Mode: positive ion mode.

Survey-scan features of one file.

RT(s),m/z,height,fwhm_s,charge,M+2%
43,140.966,1.2e2,5,-,-
43,411.927,7.8e1,3,-,-
43,270.952,7.5e1,4,-,-
46,442.800,3.6e2,3,-,-
46,510.787,1.2e2,3,-,-
46,678.714,7.4e1,3,-,-
46,1014.557,7.1e1,2,-,-
46,1031.542,6.5e1,3,-,-
47,274.879,4.0e2,4,-,-
47,190.917,1.4e2,3,-,-
47,778.651,1.4e2,4,-,-
47,444.799,1.3e2,3,-,-
47,276.877,1.0e2,3,-,-
47,612.722,8.8e1,2,-,-
47,1114.500,8.3e1,3,-,-
47,426.831,6.0e1,3,-,-
47,290.849,2.9e3,3,-,-
47,122.925,1.1e3,4,-,-
47,292.851,1.0e3,3,1,12
47,526.761,4.2e2,3,-,-
47,460.775,4.1e2,3,-,-
47,380.773,2.8e2,2,-,-
47,632.659,2.3e2,2,-,-
47,528.764,2.1e2,3,-,-
47,374.813,1.8e2,3,-,-
47,710.662,1.5e2,3,-,-
47,610.725,1.4e2,3,-,-
47,358.839,1.3e2,3,-,-
47,878.585,1.2e2,2,-,-
47,862.618,1.0e2,5,-,-
47,1034.519,6.3e1,2,-,-
48,542.735,1.1e3,3,-,-
48,458.773,8.4e2,3,-,-
48,544.734,5.8e2,4,-,-
48,208.890,5.2e2,3,-,-
48,124.927,2.3e2,4,-,-
48,546.737,1.6e2,3,-,-
48,291.857,1.3e2,3,-,-
48,1048.516,9.8e1,3,1,-
48,207.898,7.5e1,3,-,-
48,251.037,4.1e2,2,-,-
49,175.122,4.2e2,3,-,-
49,222.993,3.2e2,2,-,-
49,213.078,1.7e2,2,-,-
49,185.037,5.9e2,2,-,-
49,171.021,4.3e2,2,-,-
49,212.852,2.3e2,3,-,-
49,222.035,1.2e2,2,-,-
49,105.113,8.7e1,2,-,-
50,133.063,1.9e2,3,-,-
50,184.078,1.0e2,3,-,-
50,104.106,4.6e2,4,-,-
51,130.049,4.6e2,4,-,-
51,148.061,5.0e2,4,1,-
51,102.057,1.2e2,4,-,-
52,147.078,4.4e2,5,-,-
52,104.072,1.1e2,2,-,-
53,219.031,7.9e1,4,-,-
53,563.233,6.9e1,2,-,-
53,455.120,4.8e2,3,-,-
53,197.014,9.1e1,2,-,-
54,138.057,3.0e2,3,-,-
54,381.082,1.7e2,3,-,-
54,457.115,1.4e2,2,-,-
54,159.056,5.9e1,3,-,-
55,293.066,7.0e2,3,-,-
55,263.020,4.7e2,8,-,-
55,116.070,4.5e2,2,-,-
55,427.100,1.6e2,3,-,-
55,247.048,1.0e2,2,-,-
55,161.094,9.9e1,3,-,-
56,490.187,2.6e2,5,1,-
56,489.197,2.6e2,4,-,-
56,503.215,9.7e1,5,-,-
56,462.188,5.8e1,4,-,-
56,543.137,8.4e2,3,1,15
56,325.117,6.7e2,2,-,-
56,382.086,6.0e2,6,-,-
56,343.130,3.9e2,3,-,-
56,335.070,3.1e2,3,1,-
56,127.041,3.1e2,3,1,-
56,705.190,2.7e2,2,-,-
56,145.053,2.1e2,3,-,-
56,685.247,1.5e2,2,-,-
56,867.265,9.6e1,3,-,-
56,707.225,9.3e1,4,-,-
56,279.055,6.5e1,4,-,-
56,109.031,6.2e1,2,-,-
56,885.257,6.2e1,3,-,-
57,276.122,5.8e2,3,-,-
57,277.119,1.3e2,2,-,-
57,163.064,1.3e2,3,-,-
57,712.202,1.0e2,3,2,-
57,123.058,9.6e1,2,-,-
57,475.187,9.5e1,4,-,-
57,883.261,8.9e1,3,2,-
57,541.145,6.6e1,3,-,-
57,271.087,5.9e1,3,-,-
57,238.042,5.7e1,3,-,-
57,383.085,4.7e2,6,1,-
57,365.109,3.9e2,5,1,-
57,723.204,3.4e2,4,1,17
57,348.077,1.7e2,2,-,-
57,1065.315,1.3e2,4,1,23
57,1407.441,9.3e1,4,-,-
57,576.108,8.3e1,4,-,-
57,618.245,7.3e1,3,-,-
57,152.060,5.6e1,3,-,-
58,738.163,1.6e2,4,1,-
58,396.039,9.5e1,4,-,-
60,460.210,9.6e1,4,-,-
60,517.007,6.9e1,3,-,-
61,118.088,1.4e2,5,-,-
61,460.206,6.9e1,6,-,-
66,277.034,5.9e1,8,-,-
67,277.977,7.1e1,6,-,-
69,263.024,1.2e2,3,-,-
70,276.126,1.0e2,5,-,-
75,263.023,7.1e1,3,-,-
76,152.061,6.2e1,3,-,-
77,118.088,1.9e2,3,1,-
78,348.073,2.4e2,2,-,-
78,484.125,1.0e2,2,-,-
78,277.035,7.4e1,5,-,-
78,217.137,6.7e1,3,-,-
79,161.096,1.0e2,3,-,-
86,150.062,1.7e2,5,-,-
86,133.036,9.5e1,5,-,-
88,169.015,3.5e2,3,-,-
88,242.996,2.2e2,4,-,-
88,462.984,2.1e2,2,-,-
88,113.025,1.4e2,3,-,-
88,461.979,1.3e2,3,-,-
88,227.023,1.0e2,5,-,-
88,405.989,8.6e1,3,-,-
89,449.979,1.3e2,3,-,-
89,125.025,1.0e2,3,1,-
89,143.038,9.9e1,4,-,-
89,222.065,9.0e1,4,-,-
89,673.191,8.3e1,3,-,-
89,228.054,5.5e1,4,-,-
89,337.092,4.9e2,3,2,-
89,141.023,8.7e1,3,-,-
90,437.987,2.6e2,2,-,-
90,393.989,2.3e2,3,1,-
90,129.021,2.0e2,4,-,-
90,139.005,1.9e2,4,-,-
90,438.986,1.8e2,3,-,-
90,111.011,7.3e1,4,-,-
90,201.043,6.4e1,4,-,-
91,155.038,7.5e1,4,-,-
94,130.054,5.5e1,6,-,-
102,322.091,1.3e2,7,2,-
102,141.963,6.2e1,22,-,-
102,158.965,5.5e1,11,-,-
102,322.088,1.1e2,15,2,-
109,330.065,6.0e1,3,-,-
110,332.139,9.4e1,3,-,-
110,113.036,2.1e2,3,-,-
112,183.090,1.0e2,4,-,-
113,165.055,5.2e2,3,-,-
113,136.078,3.4e2,3,-,-
113,307.083,1.8e2,5,2,-
113,613.165,1.7e2,3,1,14
113,147.048,1.4e2,3,-,-
113,123.047,1.2e2,3,-,-
113,166.064,8.6e1,2,-,-
113,119.052,6.9e1,3,-,-
113,101.025,1.3e2,3,-,-
113,346.061,1.2e2,3,-,-
117,348.078,1.5e2,2,-,-
117,133.109,5.5e1,3,-,-
118,132.101,4.7e2,2,-,-
119,136.063,4.1e2,3,-,-
119,269.114,3.8e2,3,1,-
123,132.098,6.5e2,2,-,-
123,133.109,7.3e1,4,-,-
123,152.059,5.8e1,4,-,-
127,334.169,8.1e1,3,-,-
129,158.968,6.2e1,5,-,-
132,568.148,8.5e1,4,-,-
134,113.967,5.6e1,73,-,-
142,374.114,1.2e2,3,-,-
153,121.088,1.5e2,3,-,-
153,120.077,7.3e2,2,-,-
153,167.094,1.8e2,3,-,-
153,131.053,8.1e1,3,-,-
160,281.156,6.1e1,2,1,-
162,158.969,6.6e1,5,-,-
162,220.122,2.2e2,2,-,-
164,219.140,9.0e1,4,-,-
174,235.149,1.5e2,3,-,-
177,319.145,6.8e1,2,-,-
186,236.153,5.5e1,2,-,-
192,205.100,4.5e2,2,1,-
192,189.077,1.7e2,3,-,-
194,406.137,5.9e1,2,-,-
194,307.171,5.7e1,5,-,-
200,261.149,6.7e1,3,-,-
202,178.063,5.4e1,4,-,-
